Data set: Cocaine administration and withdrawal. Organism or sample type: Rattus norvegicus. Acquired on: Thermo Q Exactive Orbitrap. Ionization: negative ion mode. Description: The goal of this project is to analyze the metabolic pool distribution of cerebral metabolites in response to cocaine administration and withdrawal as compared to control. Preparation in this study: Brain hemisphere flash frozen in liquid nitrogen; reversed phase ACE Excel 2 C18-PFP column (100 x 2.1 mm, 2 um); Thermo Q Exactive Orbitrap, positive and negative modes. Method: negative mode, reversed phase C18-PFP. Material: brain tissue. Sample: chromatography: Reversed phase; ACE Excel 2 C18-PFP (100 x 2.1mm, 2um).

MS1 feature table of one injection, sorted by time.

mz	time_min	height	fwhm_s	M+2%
301.2	4.75	1.4e4	2	-
370.4	4.75	6.3e3	3	-
438.2	4.75	5.5e3	5	-
272.9	4.76	7.8e3	15	-
484.7	4.77	7.5e3	7	-
205.0	4.77	5.5e3	11	-
193.1	4.78	7.4e3	3	-
303.2	4.78	2.1e4	2	-
425.2	4.78	2.0e4	2	-
356.4	4.78	1.4e4	4	-
250.8	4.78	1.3e4	14	-
320.3	4.78	7.2e3	3	-
587.2	4.78	6.3e3	2	-
281.2	4.79	7.9e3	2	-
179.1	4.80	8.1e3	2	-
227.2	4.81	1.5e4	2	-
348.0	4.81	9.7e3	3	-
502.3	4.81	8.6e3	2	-
463.5	4.81	5.7e3	3	-
349.1	4.81	5.4e3	3	-
374.3	4.82	3.2e4	2	-
506.0	4.82	1.2e4	3	-
528.1	4.82	7.3e3	4	-
350.1	4.82	6.6e3	3	-
679.5	4.82	5.6e3	4	-
527.3	4.82	1.0e4	3	-
209.1	4.82	9.1e3	2	-
477.3	4.82	8.3e3	3	-
506.9	4.82	6.6e3	3	-
525.9	4.82	5.6e3	3	-
406.3	4.83	2.2e4	2	-
428.3	4.83	7.2e3	2	-
379.3	4.84	3.1e4	4	-
327.2	4.84	1.6e4	2	-
405.4	4.84	1.0e4	4	-
356.8	4.84	8.4e3	3	-
317.2	4.84	8.0e3	4	-
345.5	4.85	3.0e4	2	-
344.5	4.85	2.3e4	2	-
343.5	4.85	1.9e4	2	-
342.4	4.85	1.3e4	2	-
341.3	4.85	8.6e3	2	-
172.1	4.85	7.8e3	2	-
861.4	4.86	9.8e3	3	-
330.4	4.86	5.3e3	2	-
335.3	4.86	3.0e4	2	-
270.3	4.86	1.8e4	2	-
563.3	4.86	1.7e4	2	-
419.1	4.86	1.4e4	2	-
441.2	4.86	1.3e4	3	-
453.3	4.86	6.4e3	6	-
877.0	4.86	5.6e3	3	-
213.1	4.87	3.4e4	2	-
337.3	4.87	1.9e4	2	-
243.2	4.87	1.5e4	2	-
694.6	4.87	9.0e3	2	-
921.7	4.87	5.9e3	3	-
585.4	4.87	5.5e3	3	-
265.2	4.87	5.4e3	6	-
239.2	4.88	1.1e4	4	-
455.3	4.88	1.9e4	1	-
431.3	4.88	1.2e4	2	-
383.3	4.88	1.2e4	2	-
180.1	4.88	9.6e3	2	-
386.3	4.88	5.8e3	4	-
489.3	4.88	5.7e3	3	-
357.3	4.89	1.6e4	3	-
394.2	4.89	1.3e4	2	-
502.7	4.89	1.2e4	4	-
395.3	4.89	8.5e3	4	-
505.3	4.89	7.4e3	14	-
958.7	4.89	5.9e3	4	-
229.0	4.90	3.3e4	2	-
853.0	4.90	1.5e4	1	-
481.1	4.90	1.2e4	3	-
491.3	4.90	1.1e4	2	-
159.0	4.90	8.9e3	2	-
482.2	4.90	6.5e3	2	-
381.2	4.90	3.5e4	1	-
236.1	4.90	2.3e4	1	-
380.2	4.90	1.6e4	3	-
743.2	4.90	1.2e4	2	-
512.3	4.90	7.9e3	2	-
223.1	4.90	7.7e3	3	-
972.3	4.90	7.3e3	3	-
307.3	4.90	6.8e3	2	-
215.2	4.91	3.6e4	2	-
355.2	4.91	1.6e4	4	-
195.1	4.91	1.3e4	2	-
636.8	4.91	1.3e4	3	-
281.2	4.91	1.1e4	2	-
257.1	4.91	1.0e4	2	-
216.2	4.91	1.0e4	2	-
864.8	4.91	6.6e3	1	-
757.1	4.91	5.8e3	4	-
657.0	4.91	5.6e3	6	-
105.0	4.91	5.5e3	9	-
433.4	4.92	1.2e4	2	-
187.2	4.92	9.6e3	3	-
390.2	4.92	9.0e3	4	-
